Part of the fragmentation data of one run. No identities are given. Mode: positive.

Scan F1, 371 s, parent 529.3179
WEAK, <4%: 89.050; 117.068; 155.098; 166.089; 177.115; 227.123; 232.134; 235.160; 333.723; 363.205; 371.240; 375.188; 399.268; 401.923; 407.217; 455.260; 455.755; 482.061; 526.295; 526.928
MEDIUM, 4-15%: 133.085; 210.116; 247.205; 518.332; 518.823; 526.840; 527.341
VERY STRONG, >50%: 529.322

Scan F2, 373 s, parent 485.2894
MEDIUM, 4-15%: 119.087; 121.099; 123.115; 127.151; 133.088; 135.117; 146.095; 156.077; 171.115; 177.100; 177.120; 188.096; 221.179; 232.127; 276.161; 347.180; 384.714; 385.189; 411.241; 417.222; 441.497; 450.346; 481.200; 481.929; 482.278; 482.835; 483.306
VERY STRONG, >50%: 485.293

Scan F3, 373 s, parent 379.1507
MEDIUM, 4-15%: 102.970; 107.969; 121.098; 123.080; 143.083; 149.078; 154.021; 179.148; 195.949; 203.033; 213.054; 223.125; 225.163; 243.091; 255.061; 263.061; 277.210; 319.231; 361.191; 363.307; 374.991; 377.225; 377.256; 377.308
VERY STRONG, >50%: 379.149

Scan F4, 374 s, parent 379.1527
MEDIUM, 4-15%: 80.947; 85.099; 89.063; 93.069; 95.085; 101.068; 105.067; 123.113; 151.109; 159.126; 194.185; 197.991; 204.937; 239.087; 267.130; 310.869; 311.255; 319.221; 320.220; 335.229; 335.273; 338.773; 339.204; 341.203; 354.965; 362.781; 377.166
VERY STRONG, >50%: 379.151

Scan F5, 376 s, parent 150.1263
WEAK, <4%: 93.064; 120.079; 128.018; 134.094; 136.109
MEDIUM, 4-15%: 105.034; 135.104
VERY STRONG, >50%: 150.127

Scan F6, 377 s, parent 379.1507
MEDIUM, 4-15%: 123.090; 147.099; 165.126; 207.031; 207.171; 238.031; 253.086; 263.143; 289.221; 302.197; 326.197; 334.847; 341.209; 348.918; 350.263; 355.217
VERY STRONG, >50%: 379.152

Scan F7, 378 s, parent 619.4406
WEAK, <4%: 89.057; 144.074; 213.164; 218.920; 243.146; 261.052; 284.843; 314.008; 335.710; 340.376; 441.315; 510.330; 516.082; 527.276; 567.303; 570.320; 585.870; 586.729; 599.363; 609.409
MEDIUM, 4-15%: 133.082; 221.129; 243.124; 463.232; 479.701; 617.355
STRONG, 15-50%: 617.431
VERY STRONG, >50%: 619.439

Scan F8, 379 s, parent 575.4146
WEAK, <4%: 287.246; 321.239; 406.872; 463.274
MEDIUM, 4-15%: 133.082; 142.060; 156.821; 163.080; 166.097; 199.121; 211.113; 221.135; 222.991; 248.217; 295.703; 298.179; 323.735; 337.105; 390.685; 414.166; 443.704; 474.308; 526.652; 542.666
STRONG, 15-50%: 573.347; 573.847
VERY STRONG, >50%: 573.400; 575.412

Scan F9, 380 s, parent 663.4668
WEAK, <4%: 137.098; 177.111; 185.076; 186.023; 231.119; 271.155; 281.145; 316.866; 324.234; 324.261; 337.108; 363.251; 366.134; 367.099; 367.143; 417.247; 530.309; 543.783; 549.322; 660.271; 660.365; 661.343; 661.395
MEDIUM, 4-15%: 184.073; 323.260; 365.140; 661.449
VERY STRONG, >50%: 663.467

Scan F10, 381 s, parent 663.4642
WEAK, <4%: 175.107; 184.070; 189.050; 262.105; 265.141; 287.051; 303.190; 318.891; 319.236; 324.261; 341.206; 345.176; 346.244; 361.209; 363.208; 366.140; 366.261; 438.772; 496.247; 533.369; 643.465; 660.535; 661.276; 661.397
MEDIUM, 4-15%: 323.255; 365.139; 661.452
VERY STRONG, >50%: 663.465

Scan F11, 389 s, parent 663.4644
WEAK, <4%: 660.517
VERY STRONG, >50%: 663.466

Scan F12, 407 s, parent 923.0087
WEAK, <4%: 431.946; 563.963; 769.992
MEDIUM, 4-15%: 175.987; 229.920; 245.936; 246.920; 248.918; 250.913; 299.925; 319.932; 320.918; 339.940; 341.935; 433.943; 451.951; 453.952; 543.960; 545.952; 657.967; 678.984; 790.987
STRONG, 15-50%: 247.932; 321.929; 565.959; 677.976
VERY STRONG, >50%: 789.989; 923.012

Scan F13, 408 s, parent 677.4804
WEAK, <4%: 133.107; 173.095; 187.146; 189.109; 195.099; 224.989; 240.901; 337.151; 362.184; 423.147; 463.252; 492.744; 507.166; 522.831; 548.935; 580.405; 581.169; 617.424; 640.006; 673.702; 674.484; 674.527; 675.739
MEDIUM, 4-15%: 337.095; 366.144; 675.430
STRONG, 15-50%: 365.135
VERY STRONG, >50%: 677.484

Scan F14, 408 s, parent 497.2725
WEAK, <4%: 111.084; 163.037; 171.092; 181.044; 187.059; 300.130; 309.171; 312.859; 316.878; 332.799; 367.217; 369.248; 379.289; 442.987; 481.340; 483.268; 494.508; 495.298
MEDIUM, 4-15%: 99.087; 142.959; 367.138; 381.281; 409.290; 441.212; 462.285; 495.569
STRONG, 15-50%: 494.558
VERY STRONG, >50%: 497.274

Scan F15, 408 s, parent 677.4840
WEAK, <4%: 149.097; 161.126; 164.934; 308.871; 333.147; 339.102; 347.078; 355.284; 368.152; 375.057; 381.860; 405.109; 405.290; 411.215; 471.117; 471.176; 499.357; 545.303; 632.325; 644.277; 675.083
MEDIUM, 4-15%: 366.142; 557.313; 674.532; 675.461
STRONG, 15-50%: 337.104; 365.139
VERY STRONG, >50%: 677.479

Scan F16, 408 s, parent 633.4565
WEAK, <4%: 165.088; 171.066; 191.142; 198.235; 199.125; 228.874; 235.141; 249.916; 274.096; 317.131; 320.861; 338.084; 338.873; 347.171; 514.281; 517.123; 537.085; 579.821; 580.063; 602.725; 630.365; 630.435; 631.234; 631.480
MEDIUM, 4-15%: 410.125; 630.236; 631.420
VERY STRONG, >50%: 633.455

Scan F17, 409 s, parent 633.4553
WEAK, <4%: 85.102; 135.086; 186.918; 189.107; 201.043; 229.155; 261.112; 283.158; 289.162; 318.775; 321.182; 337.096; 355.159; 365.157; 379.011; 393.366; 410.146; 411.121; 441.144; 458.242; 478.389; 515.281; 605.258; 617.405; 630.227; 630.465
MEDIUM, 4-15%: 631.423
VERY STRONG, >50%: 633.451

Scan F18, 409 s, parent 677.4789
WEAK, <4%: 123.120; 184.074; 185.095; 223.129; 239.052; 254.902; 262.222; 274.156; 306.858; 323.264; 361.280; 366.139; 389.204; 391.236; 393.189; 414.326; 421.256; 491.345; 519.275; 608.372; 633.736; 661.418; 663.473; 674.549
MEDIUM, 4-15%: 338.112
STRONG, 15-50%: 337.107; 365.134
VERY STRONG, >50%: 677.479

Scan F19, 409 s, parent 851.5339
MEDIUM, 4-15%: 82.028; 145.090; 166.955; 207.055; 236.181; 269.012; 319.934; 337.937; 341.656; 374.251; 512.923; 514.906; 560.540; 573.385; 636.974; 655.972; 805.540; 808.383; 808.948; 810.031; 848.547; 848.627; 849.620; 849.965
STRONG, 15-50%: 675.985; 809.010
VERY STRONG, >50%: 808.004; 851.531

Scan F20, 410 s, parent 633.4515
WEAK, <4%: 109.099; 131.074; 160.991; 191.103; 219.135; 234.950; 238.143; 243.100; 283.266; 301.127; 323.657; 331.173; 337.101; 394.228; 409.128; 473.234; 476.298; 487.378; 496.988; 509.182; 513.930; 586.387; 630.431; 631.246; 631.291; 631.450
MEDIUM, 4-15%: 630.234
VERY STRONG, >50%: 633.454

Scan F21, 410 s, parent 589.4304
WEAK, <4%: 113.059; 121.098; 123.081; 126.053; 135.113; 140.113; 165.091; 173.090; 218.124; 255.125; 257.151; 301.229; 319.189; 335.238; 357.154; 423.197; 429.942; 442.169; 481.310; 505.713; 509.306; 531.377; 535.878; 543.337; 573.771; 586.328; 587.367
VERY STRONG, >50%: 589.431

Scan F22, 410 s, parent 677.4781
WEAK, <4%: 121.102; 138.052; 171.093; 172.121; 182.939; 226.288; 241.897; 262.894; 276.210; 286.991; 288.860; 337.022; 363.168; 438.258; 457.897; 471.279; 507.359; 548.304; 555.330; 577.359; 612.101; 633.160; 652.849; 674.542
MEDIUM, 4-15%: 366.143
STRONG, 15-50%: 337.104; 365.135
VERY STRONG, >50%: 677.482

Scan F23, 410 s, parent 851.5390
WEAK, <4%: 140.069; 228.920; 236.963; 340.398; 671.870; 679.002
MEDIUM, 4-15%: 185.952; 319.931; 342.920; 374.915; 429.956; 431.900; 431.941; 543.965; 583.972; 603.446; 635.951; 655.975; 675.976; 676.988; 805.562; 806.525; 847.606; 848.592; 848.624
STRONG, 15-50%: 809.007
VERY STRONG, >50%: 808.000; 851.531

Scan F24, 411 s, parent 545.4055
WEAK, <4%: 101.066; 111.068; 133.099; 143.069; 182.806; 186.913; 218.078; 227.118; 249.142; 262.911; 263.160; 311.188; 337.108; 339.300; 413.267; 415.272; 451.492; 461.280; 463.198; 470.143; 485.349; 486.374; 491.204; 497.911; 507.990; 529.343
MEDIUM, 4-15%: 543.369
VERY STRONG, >50%: 545.400

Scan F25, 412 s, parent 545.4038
WEAK, <4%: 107.073; 107.084; 127.074; 135.085; 151.075; 160.138; 200.122; 261.106; 270.980; 297.183; 300.191; 319.223; 320.228; 321.259; 321.809; 337.106; 361.201; 390.288; 438.732; 461.380; 481.179; 500.739; 501.317; 529.080; 542.511; 543.344; 543.385
VERY STRONG, >50%: 545.403

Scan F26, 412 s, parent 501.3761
WEAK, <4%: 85.031; 113.120; 117.089; 127.132; 131.079; 136.087; 151.072; 165.093; 171.028; 201.149; 266.964; 293.195; 314.696; 368.188; 375.102; 382.204; 396.802; 399.266; 400.240; 405.143; 415.184; 442.050; 445.330; 448.141; 493.351; 498.307
STRONG, 15-50%: 499.372
VERY STRONG, >50%: 501.376

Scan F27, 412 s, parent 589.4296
WEAK, <4%: 97.099; 169.025; 169.049; 179.071; 179.228; 182.885; 198.133; 207.093; 222.141; 235.131; 288.040; 310.247; 317.063; 327.189; 328.320; 337.106; 338.103; 405.987; 411.348; 441.329; 477.022; 497.285; 531.353; 535.057; 585.851; 587.286; 587.368
VERY STRONG, >50%: 589.431

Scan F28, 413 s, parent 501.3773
WEAK, <4%: 91.051; 125.057; 133.088; 137.130; 146.112; 183.060; 197.063; 204.155; 206.150; 226.933; 233.172; 237.120; 244.872; 301.112; 302.217; 322.890; 394.238; 395.241; 415.870; 460.968; 467.282; 469.335; 492.987; 493.308
MEDIUM, 4-15%: 493.839; 499.351; 499.387
VERY STRONG, >50%: 501.378

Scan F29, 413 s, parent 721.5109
WEAK, <4%: 128.955; 216.006; 275.063; 293.797; 323.154; 335.216; 337.107; 347.191; 349.143; 351.074; 356.692; 365.150; 396.966; 420.263; 465.321; 539.333; 615.262; 617.780; 633.906; 684.377; 688.441; 705.471; 718.484; 719.050; 719.229; 719.435; 719.497
VERY STRONG, >50%: 721.508

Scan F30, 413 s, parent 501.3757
WEAK, <4%: 89.065; 109.103; 137.103; 157.105; 184.219; 186.089; 191.179; 211.129; 217.155; 251.151; 261.111; 285.185; 288.958; 293.179; 331.183; 362.275; 386.213; 389.212; 390.809; 418.953; 421.290; 441.155; 447.282; 498.328; 498.365; 499.328
MEDIUM, 4-15%: 499.366
VERY STRONG, >50%: 501.374

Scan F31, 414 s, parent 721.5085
WEAK, <4%: 104.106; 128.149; 157.004; 161.097; 164.930; 183.119; 184.070; 201.101; 218.200; 226.940; 250.154; 283.144; 292.970; 443.320; 457.267; 479.212; 559.294; 566.252; 567.302; 686.920; 709.046; 717.499; 718.486; 718.548; 719.438
MEDIUM, 4-15%: 338.109; 719.492
VERY STRONG, >50%: 721.508

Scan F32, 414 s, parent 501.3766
WEAK, <4%: 105.071; 115.963; 127.116; 132.985; 134.089; 165.120; 166.089; 226.947; 227.073; 309.891; 311.246; 369.164; 377.232; 380.240; 387.849; 395.726; 433.145; 439.361; 457.256; 457.987; 464.373; 465.235; 481.335; 498.255; 498.347; 499.289
MEDIUM, 4-15%: 499.367
VERY STRONG, >50%: 501.377

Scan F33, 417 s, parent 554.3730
WEAK, <4%: 170.090; 186.915; 205.110; 215.124; 226.133; 234.176; 244.169; 255.184; 273.182; 301.149; 331.731; 358.197; 381.023; 471.982; 505.328; 533.284; 535.393; 544.389; 545.366; 552.350
MEDIUM, 4-15%: 117.089; 186.122; 219.184; 327.238; 337.065; 337.104; 529.504
VERY STRONG, >50%: 554.375

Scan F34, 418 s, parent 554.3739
WEAK, <4%: 150.935; 221.118; 228.980; 234.179; 239.129; 244.899; 257.194; 273.198; 278.225; 279.865; 323.022; 325.193; 337.104; 397.231; 416.936; 439.187; 518.339; 527.994; 544.335
MEDIUM, 4-15%: 117.092; 140.085; 179.067; 186.126; 304.831; 484.127; 537.358; 552.385
VERY STRONG, >50%: 554.375

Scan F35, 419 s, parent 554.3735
WEAK, <4%: 83.050; 85.099; 89.057; 95.077; 117.088; 133.085; 164.929; 175.131; 186.122; 212.074; 233.180; 240.104; 244.884; 266.885; 279.161; 284.280; 299.161; 324.023; 346.701; 475.354; 488.491; 513.864; 536.990; 544.383; 552.740
MEDIUM, 4-15%: 162.980; 543.877
VERY STRONG, >50%: 554.373

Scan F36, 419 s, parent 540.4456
STRONG, 15-50%: 89.058; 115.073; 117.090; 127.150; 131.099; 134.982; 145.090; 177.116; 186.125; 198.954; 208.897; 215.141; 234.106; 246.873; 282.247; 283.143; 327.202; 337.106; 365.727; 387.213; 420.780; 430.199; 515.742; 524.437; 537.382
VERY STRONG, >50%: 133.087; 523.419; 540.452

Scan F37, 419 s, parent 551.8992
STRONG, 15-50%: 85.100; 89.058; 119.949; 163.116; 181.084; 186.121; 199.128; 200.163; 201.119; 215.154; 234.182; 237.195; 244.165; 255.164; 302.208; 356.772; 430.268; 433.074; 453.935; 495.337; 505.277; 531.707; 549.419
VERY STRONG, >50%: 117.091; 123.117; 125.100; 549.357; 550.392

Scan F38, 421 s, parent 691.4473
STRONG, 15-50%: 216.060; 300.058
VERY STRONG, >50%: 97.100; 145.102; 173.095; 189.005; 244.866; 280.918; 295.198; 351.186; 365.142; 377.131; 407.851; 419.989; 428.832; 436.730; 451.306; 499.375; 561.276; 571.415; 573.387; 625.860; 628.437; 661.434; 688.389; 689.375; 689.440; 689.485

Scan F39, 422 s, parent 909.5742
WEAK, <4%: 202.890; 220.078; 226.115; 304.910; 343.200; 350.981; 365.034; 429.222; 596.782; 603.334; 699.325; 768.915; 805.534; 844.008; 904.628; 905.675
MEDIUM, 4-15%: 295.155; 307.167; 759.519; 863.542; 864.563; 865.580; 906.492; 906.552; 906.619; 907.565; 907.623
VERY STRONG, >50%: 909.577

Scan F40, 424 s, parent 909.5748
WEAK, <4%: 164.930; 168.072; 209.112; 277.212; 337.101; 341.310; 438.198; 459.034; 468.779; 475.821; 555.700; 650.739; 704.468; 705.453; 809.569; 907.563
MEDIUM, 4-15%: 87.047; 132.993; 166.109; 299.199; 418.316; 479.003; 533.243; 580.812; 717.490; 863.567; 905.617
VERY STRONG, >50%: 909.575

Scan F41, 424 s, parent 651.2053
WEAK, <4%: 143.075; 165.091; 197.000; 281.132; 305.176; 335.654; 337.006; 337.035; 337.833; 338.679; 341.228; 366.059; 602.946; 649.394
MEDIUM, 4-15%: 647.426; 648.450; 649.441
STRONG, 15-50%: 338.111
VERY STRONG, >50%: 337.104

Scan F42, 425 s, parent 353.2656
MEDIUM, 4-15%: 121.073; 121.100; 155.136; 167.103; 181.011; 181.122; 213.104; 216.928; 242.259; 274.906; 286.841; 335.294; 340.254; 351.202; 351.244
STRONG, 15-50%: 313.298; 331.302
VERY STRONG, >50%: 353.262

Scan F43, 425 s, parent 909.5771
MEDIUM, 4-15%: 118.975; 140.073; 158.988; 164.925; 166.091; 204.917; 222.128; 256.128; 335.228; 348.245; 420.849; 425.175; 439.318; 442.799; 499.114; 523.289; 593.377; 595.159; 742.857; 817.549; 817.594; 864.561; 887.047; 888.417; 907.544; 907.611
STRONG, 15-50%: 863.563
VERY STRONG, >50%: 909.580

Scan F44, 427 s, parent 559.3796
MEDIUM, 4-15%: 142.946; 142.968; 154.056; 183.119; 194.089; 255.216; 258.854; 261.145; 267.156; 299.166; 305.217; 351.176; 367.221; 384.256; 400.854; 406.171; 431.375; 446.272; 493.170; 515.184; 516.161; 516.901; 523.336; 539.361; 541.312; 544.369; 556.358
VERY STRONG, >50%: 559.386

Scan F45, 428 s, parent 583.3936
WEAK, <4%: 140.902; 296.842; 413.259
MEDIUM, 4-15%: 117.086; 142.946; 174.126; 182.940; 186.130; 189.163; 226.905; 233.125; 245.101; 267.176; 300.937; 337.101; 361.238; 439.182; 447.301; 453.185; 507.834; 519.253; 539.119; 567.409; 567.452; 581.287; 581.414; 581.447
VERY STRONG, >50%: 583.395

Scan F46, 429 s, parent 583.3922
WEAK, <4%: 101.086; 107.068; 117.089; 133.105; 139.073; 157.102; 198.909; 242.014; 242.284; 243.284; 244.158; 269.962; 322.266; 337.107; 371.225; 380.011; 427.242; 482.018; 494.766; 497.755; 522.324; 580.919; 581.289; 581.426
MEDIUM, 4-15%: 215.136; 567.448; 572.407
VERY STRONG, >50%: 583.394

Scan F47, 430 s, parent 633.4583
MEDIUM, 4-15%: 170.079; 193.050; 224.196; 243.292; 262.880; 290.205; 309.283; 318.248; 331.192; 337.115; 343.223; 366.134; 395.048; 426.815; 449.298; 472.400; 475.193; 497.364; 519.226; 530.350; 563.055; 587.270; 603.830; 619.515; 628.748; 630.420; 631.421
VERY STRONG, >50%: 633.454

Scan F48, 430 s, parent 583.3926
WEAK, <4%: 81.078; 82.038; 89.059; 115.077; 133.087; 175.135; 177.115; 179.177; 215.140; 233.165; 265.004; 271.278; 274.192; 280.922; 283.158; 335.219; 485.249; 519.262; 556.532; 568.441; 572.845; 580.878
MEDIUM, 4-15%: 117.089; 186.117; 273.188; 567.450; 580.912
VERY STRONG, >50%: 583.392

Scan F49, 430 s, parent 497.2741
WEAK, <4%: 397.266; 410.320; 440.949; 477.151
MEDIUM, 4-15%: 80.949; 101.071; 186.908; 199.111; 260.080; 269.062; 285.268; 324.050; 371.248; 385.159; 387.238; 441.214; 442.225; 479.346; 483.352; 483.367; 494.316; 494.356; 495.172; 495.258; 495.327
STRONG, 15-50%: 494.568; 495.572
VERY STRONG, >50%: 497.272

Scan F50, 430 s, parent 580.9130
STRONG, 15-50%: 151.109; 166.112; 175.134; 180.107; 215.132; 273.176; 302.211; 353.259; 365.087; 371.218; 371.326; 411.987; 445.167; 447.290; 453.280; 495.191; 552.337
VERY STRONG, >50%: 89.062; 115.882; 117.091; 177.120; 291.209; 296.208; 325.293; 409.307; 453.241; 567.444; 568.866

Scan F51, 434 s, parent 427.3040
WEAK, <4%: 109.104; 123.116; 134.088; 139.085; 145.100; 153.077; 158.971; 186.908; 251.067; 261.177; 307.220; 309.134; 339.822; 365.175; 382.355; 383.219; 384.173; 387.461; 409.339; 420.931; 422.736; 425.271
MEDIUM, 4-15%: 376.787; 389.332; 411.364; 425.324
STRONG, 15-50%: 425.211
VERY STRONG, >50%: 427.302

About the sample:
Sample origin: Homo sapiens
Acquired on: maXis
Run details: material: feces
Data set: Danone fermentation study
